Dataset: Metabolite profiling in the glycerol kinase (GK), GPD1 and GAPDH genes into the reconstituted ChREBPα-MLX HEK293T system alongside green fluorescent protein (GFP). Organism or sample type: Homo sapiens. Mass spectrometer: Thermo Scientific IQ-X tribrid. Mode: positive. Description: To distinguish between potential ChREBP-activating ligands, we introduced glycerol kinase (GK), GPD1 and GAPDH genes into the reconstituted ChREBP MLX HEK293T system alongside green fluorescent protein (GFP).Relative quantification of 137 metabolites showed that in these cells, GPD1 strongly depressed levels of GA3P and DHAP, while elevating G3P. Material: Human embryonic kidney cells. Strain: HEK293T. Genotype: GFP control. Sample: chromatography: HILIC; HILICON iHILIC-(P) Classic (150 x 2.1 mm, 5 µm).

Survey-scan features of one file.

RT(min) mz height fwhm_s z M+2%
1.67 295.191 4.6e5 9 - -
1.67 253.180 4.3e5 15 - -
1.67 304.122 4.3e5 7 - -
1.67 665.307 4.2e5 7 - -
1.67 790.575 4.0e5 6 - -
1.67 218.139 3.8e5 6 - -
1.67 309.206 3.6e5 12 - -
1.67 555.294 3.3e5 6 - -
1.67 822.636 2.9e5 6 - -
1.67 298.165 2.6e5 6 - -
1.67 311.222 2.4e5 9 - -
1.67 337.201 2.2e5 12 - -
1.67 351.217 2.1e5 10 - -
1.67 277.144 1.9e5 6 - -
1.67 339.217 1.9e5 9 - -
1.67 295.227 1.9e5 9 - -
1.67 353.233 1.8e5 7 - -
1.67 291.160 1.8e5 7 - -
1.67 207.102 1.8e5 21 - -
1.67 381.228 1.7e5 10 - -
1.67 344.244 1.7e5 6 - -
1.67 293.211 1.6e5 6 - -
1.67 402.249 1.6e5 10 - -
1.67 255.196 1.6e5 12 - -
1.67 286.202 1.5e5 15 - -
1.67 383.244 1.5e5 7 - -
1.67 297.206 1.5e5 13 - -
1.67 335.222 1.5e5 6 - -
1.67 279.196 1.3e5 7 - -
1.67 372.239 1.3e5 6 - -
1.67 362.182 1.2e5 16 - -
1.67 342.192 1.2e5 16 - -
1.67 365.233 1.2e5 7 - -
1.67 241.180 1.2e5 19 - -
1.67 321.207 1.1e5 6 - -
1.67 379.212 1.1e5 6 - -
1.67 291.196 1.1e5 7 - -
1.67 330.228 1.1e5 6 - -
1.67 418.244 1.0e5 9 - -
1.67 344.171 9.4e4 18 - -
1.67 210.113 6.9e4 7 - -
1.69 814.632 6.5e5 9 1 -
1.69 834.600 6.3e5 6 1 -
1.69 766.575 5.3e5 7 1 -
1.69 255.159 5.2e5 15 - -
1.69 812.615 5.1e5 7 1 -
1.69 141.091 4.9e5 18 - -
1.69 836.615 4.8e5 7 1 -
1.69 796.620 4.6e5 7 1 -
1.69 244.154 4.4e5 10 - -
1.69 256.154 4.3e5 7 - -
1.69 820.621 4.1e5 6 1 -
1.69 258.170 4.0e5 10 - -
1.69 332.171 4.0e5 9 - -
1.69 281.175 3.8e5 15 - -
1.69 309.170 3.7e5 13 - -
1.69 300.181 3.6e5 13 - -
1.69 293.175 3.5e5 12 - -
1.69 323.186 3.5e5 13 - -
1.69 295.154 3.4e5 16 - -
1.69 358.223 3.3e5 9 - -
1.69 299.186 3.0e5 16 - -
1.69 279.159 2.9e5 22 - -
1.69 344.207 2.5e5 10 - -
1.69 307.191 2.4e5 12 - -
1.69 325.165 2.3e5 13 - -
1.69 316.212 2.2e5 9 - -
1.69 367.212 2.1e5 12 - -
1.69 313.201 2.0e5 15 - -
1.69 277.180 1.9e5 7 - -
1.69 314.196 1.9e5 10 - -
1.69 235.169 1.9e5 13 - -
1.69 388.234 1.8e5 12 - -
1.69 223.169 1.7e5 12 - -
1.69 351.180 1.6e5 15 - -
1.69 321.170 1.5e5 13 - -
1.69 365.196 1.4e5 10 - -
1.69 372.202 1.4e5 9 - -
1.69 263.164 1.4e5 10 - -
1.69 233.154 1.4e5 12 - -
1.69 335.186 1.3e5 9 - -
1.69 318.137 1.0e5 15 - -
1.69 279.122 9.3e4 15 - -
1.69 397.222 8.4e4 9 - -
1.69 249.112 7.6e4 13 - -
1.71 774.600 6.9e5 9 1 -
1.71 213.112 6.7e5 12 - -
1.71 780.553 6.3e5 7 1 -
1.71 302.196 5.6e5 10 - -
1.71 742.575 5.5e5 7 1 -
1.71 316.176 5.2e5 10 - -
1.71 311.186 4.7e5 12 - -
1.71 774.636 4.5e5 10 1 -
1.71 330.191 3.4e5 9 - -
1.71 314.160 3.4e5 9 - -
1.71 181.122 3.2e5 19 - -
1.71 87.400 3.1e5 7 - -
1.71 84.285 2.7e5 7 - -
1.71 339.180 2.6e5 15 - -
1.71 239.164 2.5e5 13 - -
1.71 87.401 2.3e5 7 - -
1.71 84.622 2.3e5 7 - -
1.71 800.617 2.2e5 7 1 -
1.71 249.149 2.1e5 15 - -
1.71 84.287 2.1e5 6 - -
1.71 212.165 2.1e5 9 - -
1.71 288.191 1.8e5 9 - -
1.71 360.239 1.7e5 9 - -
1.71 242.139 1.7e5 9 - -
1.71 353.196 1.7e5 15 - -
1.71 87.511 1.6e5 6 - -
1.71 179.143 1.4e5 16 - -
1.71 355.212 1.4e5 16 - -
1.71 190.144 1.4e5 6 - -
1.71 293.138 1.3e5 19 - -
1.71 320.207 1.2e5 18 - -
1.71 381.191 1.1e5 24 - -
1.71 161.133 1.0e5 15 - -
1.74 229.144 7.0e5 9 - -
1.74 246.170 6.8e5 6 - -
1.74 84.509 6.4e5 9 - -
1.74 165.091 5.9e5 9 - -
1.74 690.544 5.6e5 7 1 -
1.74 193.123 5.4e5 15 - -
1.74 720.553 5.3e5 7 1 -
1.74 285.170 5.2e5 12 - -
1.74 328.223 5.2e5 9 - -
1.74 297.170 5.0e5 13 - -
1.74 81.394 5.0e5 7 - -
1.74 84.511 4.7e5 9 - -
1.74 207.138 4.0e5 18 - -
1.74 251.164 4.0e5 15 - -
1.74 81.396 3.7e5 7 - -
1.74 123.117 3.4e5 15 - -
1.74 235.133 3.3e5 18 - -
1.74 84.620 2.9e5 9 - -
1.74 374.218 2.8e5 13 - -
1.74 733.587 2.4e5 6 - -
1.74 184.073 2.2e5 13 - -
1.74 346.223 2.2e5 12 - -
1.74 81.506 2.2e5 7 - -
1.74 360.202 2.1e5 13 - -
1.74 297.133 1.9e5 21 - -
1.74 183.138 1.9e5 10 - -
1.74 329.197 1.8e5 12 - -
1.74 222.113 1.6e5 10 - -
1.74 221.154 1.6e5 16 - -
1.74 369.228 1.4e5 12 - -
1.74 230.139 1.4e5 10 - -
1.74 343.212 1.3e5 12 - -
1.74 404.228 1.3e5 13 - -
1.74 175.112 1.3e5 15 - -
1.74 304.212 1.3e5 12 - -
1.74 357.191 1.2e5 16 - -
1.74 257.175 1.2e5 15 - -
1.74 390.249 1.1e5 6 - -
1.74 147.117 1.1e5 6 - -
1.74 165.128 1.0e5 22 - -
1.74 329.160 9.7e4 25 - -
1.74 796.526 9.5e4 6 - -
1.74 217.122 8.5e4 6 - -
1.74 399.238 7.7e4 7 - -
1.76 286.165 7.2e5 7 - -
1.76 271.154 6.9e5 9 1 -
1.76 153.091 6.7e5 16 - -
1.76 332.207 6.5e5 10 1 -
1.76 754.537 6.3e5 9 1 -
1.76 269.175 6.0e5 13 1 -
1.76 776.580 5.9e5 6 1 -
1.76 111.081 4.8e5 24 - -
1.76 692.523 4.5e5 6 - -
1.76 167.107 4.5e5 18 - -
1.76 315.181 4.4e5 9 - -
1.76 195.102 3.8e5 24 - -
1.76 205.122 3.6e5 9 - -
1.76 265.144 3.4e5 15 - -
1.76 113.060 3.4e5 24 - -
1.76 341.196 3.3e5 13 - -
1.76 169.122 3.0e5 13 - -
1.76 327.180 3.0e5 13 - -
1.76 227.092 2.7e5 7 - -
1.76 302.160 2.7e5 24 - -
1.76 299.149 2.6e5 27 - -
1.76 798.541 2.5e5 10 1 -
1.76 243.159 2.5e5 18 - -
1.76 728.522 2.4e5 6 - -
1.76 125.096 2.3e5 27 - -
1.76 237.112 2.2e5 22 - -
1.76 346.187 2.2e5 18 - -
1.76 107.086 2.1e5 24 - -
1.76 311.149 2.0e5 24 - -
1.76 770.510 1.8e5 9 - -
1.76 664.528 1.5e5 6 - -
1.76 337.164 1.5e5 15 - -
1.76 99.081 1.4e5 24 - -
1.76 177.091 1.4e5 21 - -
1.76 199.133 1.3e5 16 - -
1.76 390.213 1.2e5 12 - -
1.76 383.206 1.1e5 16 - -
1.76 369.191 1.1e5 12 - -
1.76 143.107 1.1e5 18 - -
1.76 159.117 1.0e5 12 - -
1.76 233.117 9.9e4 10 - -
1.76 289.165 9.3e4 13 - -
1.76 343.176 9.0e4 27 - -
1.76 371.207 8.2e4 10 - -
1.76 367.174 6.9e4 12 - -
1.79 195.138 7.1e5 18 1 -
1.79 179.107 6.5e5 16 - -
1.79 139.075 6.3e5 16 - -
1.79 257.139 6.2e5 18 1 -
1.79 137.096 5.7e5 16 - -
1.79 234.134 5.7e5 6 - -
1.79 157.086 5.5e5 6 - -
1.79 251.139 5.5e5 7 1 -
1.79 237.149 5.4e5 15 - -
1.79 243.123 5.0e5 24 - -
1.79 301.165 4.7e5 9 - -
1.79 313.165 3.8e5 12 - -
1.79 279.094 3.5e5 10 - -
1.79 273.170 3.4e5 7 - -
1.79 281.138 3.2e5 18 - -
1.79 177.128 2.8e5 15 - -
1.79 215.092 2.5e5 7 - -
1.79 151.112 2.4e5 22 - -
1.79 376.234 2.3e5 10 - -
1.79 261.134 2.0e5 6 - -
1.79 135.117 2.0e5 15 - -
1.79 125.060 1.9e5 25 - -
1.79 750.564 1.9e5 6 - -
1.79 327.217 1.8e5 16 - -
1.79 219.138 1.6e5 21 - -
1.79 262.129 1.5e5 7 - -
1.79 153.128 1.5e5 12 - -
1.79 191.107 1.4e5 22 - -
1.79 93.070 1.3e5 21 - -
1.79 341.159 1.3e5 15 - -
1.79 135.081 1.3e5 19 - -
1.79 149.096 1.2e5 21 - -
1.79 133.101 1.2e5 19 - -
1.79 137.060 1.1e5 13 - -
1.79 355.175 1.1e5 25 - -
1.79 231.123 9.9e4 19 - -
1.79 376.197 8.9e4 9 - -
1.79 399.261 6.6e4 9 - -
1.81 245.139 6.7e5 9 - -
1.81 95.086 6.0e5 13 - -
1.81 278.160 5.9e5 6 - -
1.81 227.164 5.1e5 6 - -
1.81 139.112 5.0e5 15 - -
1.81 109.065 4.8e5 10 - -
1.81 215.128 4.8e5 7 - -
1.81 237.134 4.8e5 6 - -
1.81 213.149 4.4e5 12 - -
1.81 209.154 4.3e5 9 - -
1.81 109.101 3.8e5 18 - -
1.81 199.097 3.7e5 24 - -
1.81 273.091 3.7e5 7 - -
1.81 273.133 3.6e5 7 - -
1.81 181.086 3.4e5 18 - -
1.81 101.060 3.4e5 13 - -
1.81 190.053 3.1e5 6 - -
1.81 287.186 2.8e5 10 - -
1.81 276.145 2.7e5 12 - -
1.81 99.044 2.6e5 10 - -
1.81 232.155 2.4e5 7 - -
1.81 275.149 2.3e5 6 - -
1.81 228.123 2.1e5 6 - -
1.81 311.090 2.1e5 4 - -
1.81 151.075 2.0e5 22 - -
1.81 187.097 2.0e5 15 - -
1.81 221.117 1.8e5 25 - -
1.81 446.260 1.7e5 6 - -
1.81 298.186 1.7e5 7 - -
1.81 87.044 1.7e5 6 - -
1.81 317.196 1.6e5 7 - -
1.81 289.201 1.5e5 7 - -
1.81 231.159 1.5e5 6 - -
1.81 111.044 1.3e5 25 - -
1.81 119.086 1.3e5 19 - -
1.81 161.096 1.2e5 15 - -
1.81 191.143 1.2e5 16 - -
1.81 113.096 1.2e5 7 - -
1.81 259.118 1.1e5 9 - -
1.81 137.133 9.1e4 7 - -
1.81 309.132 7.7e4 7 - -
1.81 283.095 7.6e4 7 - -
1.84 121.101 5.8e5 18 - -
1.84 287.149 5.7e5 7 - -
1.84 259.154 5.1e5 9 - -
1.84 180.102 4.9e5 6 - -
1.84 466.330 4.3e5 6 - -
1.84 201.112 4.0e5 7 - -
1.84 731.607 3.8e5 6 1 -
1.84 729.592 3.3e5 6 - -
1.84 185.117 3.0e5 13 - -
1.84 813.685 3.0e5 7 1 -
1.84 332.164 3.0e5 7 - -
1.84 331.176 2.8e5 6 - -
1.84 385.245 2.7e5 7 - -
1.84 198.149 2.4e5 6 - -
1.84 127.075 2.3e5 10 - -
1.84 362.218 2.2e5 9 - -
1.84 334.187 2.1e5 16 - -
1.84 173.117 2.1e5 10 - -
1.84 186.059 2.0e5 6 - -
1.84 340.143 1.6e5 6 - -
1.84 514.288 1.5e5 6 - -
1.84 345.191 1.4e5 7 - -
1.84 334.223 1.3e5 10 - -
1.84 193.107 1.1e5 4 - -
1.84 264.181 1.0e5 10 - -
1.84 303.181 1.0e5 12 - -
1.84 224.128 8.7e4 7 - -
1.84 236.128 8.5e4 7 - -
1.86 267.134 6.6e5 6 - -
1.86 162.058 6.4e5 6 - -
1.86 464.314 6.0e5 6 - -
1.86 402.234 3.7e5 6 - -
1.86 98.071 3.6e5 10 - -
1.86 261.170 3.5e5 7 - -
1.86 689.560 3.5e5 6 - -
1.86 259.170 2.8e5 7 - -
1.86 167.070 2.5e5 13 - -
1.86 202.108 2.4e5 7 - -
1.86 314.208 2.4e5 10 - -
1.86 158.081 2.1e5 6 - -
1.86 179.092 2.0e5 4 - -
1.86 246.134 1.9e5 12 - -
1.86 127.056 1.6e5 6 - -
1.86 97.101 1.3e5 7 - -
1.86 312.166 1.2e5 4 - -
1.86 271.118 9.4e4 9 - -
1.86 237.124 9.4e4 7 - -
1.86 303.217 8.1e4 9 - -
1.89 482.325 6.7e5 7 1 -
1.89 502.293 5.4e5 6 1 -
1.89 268.176 4.9e5 6 - -
1.89 225.149 4.8e5 18 - -
1.89 476.307 4.0e5 6 - -
1.89 117.091 3.3e5 6 - -
1.89 302.171 2.6e5 10 - -
1.89 278.197 1.6e5 7 - -
1.89 360.192 1.5e5 16 - -
1.89 85.076 1.4e5 22 - -
1.89 213.124 1.3e5 10 - -
1.89 171.065 1.2e5 6 - -
1.89 232.118 1.2e5 13 - -
1.89 295.166 1.0e5 9 - -
1.89 135.102 1.0e5 6 - -
1.89 274.176 1.0e5 9 - -
1.91 432.281 6.6e5 6 - -
1.91 223.154 3.8e5 7 - -
1.91 163.112 3.0e5 9 - -
1.91 419.193 2.5e5 7 - -
1.91 156.138 2.4e5 4 - -
1.91 131.070 1.3e5 19 - -
1.91 200.128 8.2e4 6 - -
1.91 203.128 7.2e4 6 - -
1.94 358.208 7.0e5 7 1 -
1.94 203.139 4.5e5 9 - -
1.94 188.128 2.7e5 10 - -
1.94 296.117 2.1e5 7 - -
1.94 279.144 1.2e5 9 - -
1.94 341.181 8.0e4 6 - -
1.94 239.106 7.5e4 9 - -
1.94 359.230 5.3e4 9 - -
1.94 210.113 4.7e4 24 - -
1.96 192.069 6.5e5 6 - -
1.96 263.139 4.8e5 10 1 -
1.96 426.359 3.2e5 6 - -
1.96 176.092 2.1e5 9 - -
1.96 198.113 2.0e5 9 - -
1.96 313.105 1.5e5 6 - -
1.96 150.058 1.4e5 6 - -
1.96 368.230 1.3e5 9 - -
1.96 328.187 1.3e5 15 - -
1.96 247.154 1.2e5 9 - -
1.96 294.155 1.1e5 7 - -
1.96 371.229 1.1e5 10 - -
1.96 233.096 1.1e5 6 - -
1.96 244.118 1.1e5 7 - -
1.96 152.107 9.2e4 7 - -
1.96 261.145 8.0e4 10 - -
1.96 274.129 8.0e4 6 - -
1.96 168.102 5.2e4 18 - -
1.98 270.155 7.0e5 6 - -
1.98 253.128 6.2e5 6 - -
1.98 550.388 4.4e5 7 - -
1.98 506.361 4.0e5 7 1 -
1.98 209.139 3.6e5 6 - -
1.98 452.278 3.3e5 7 - -
1.98 436.356 3.0e5 6 - -
1.98 184.133 2.3e5 7 - -
1.98 186.113 2.1e5 7 - -
1.98 194.048 1.8e5 9 - -
1.98 179.128 1.7e5 6 - -
1.98 320.171 1.6e5 30 - -
1.98 306.155 1.4e5 12 - -
1.98 202.144 1.2e5 9 - -
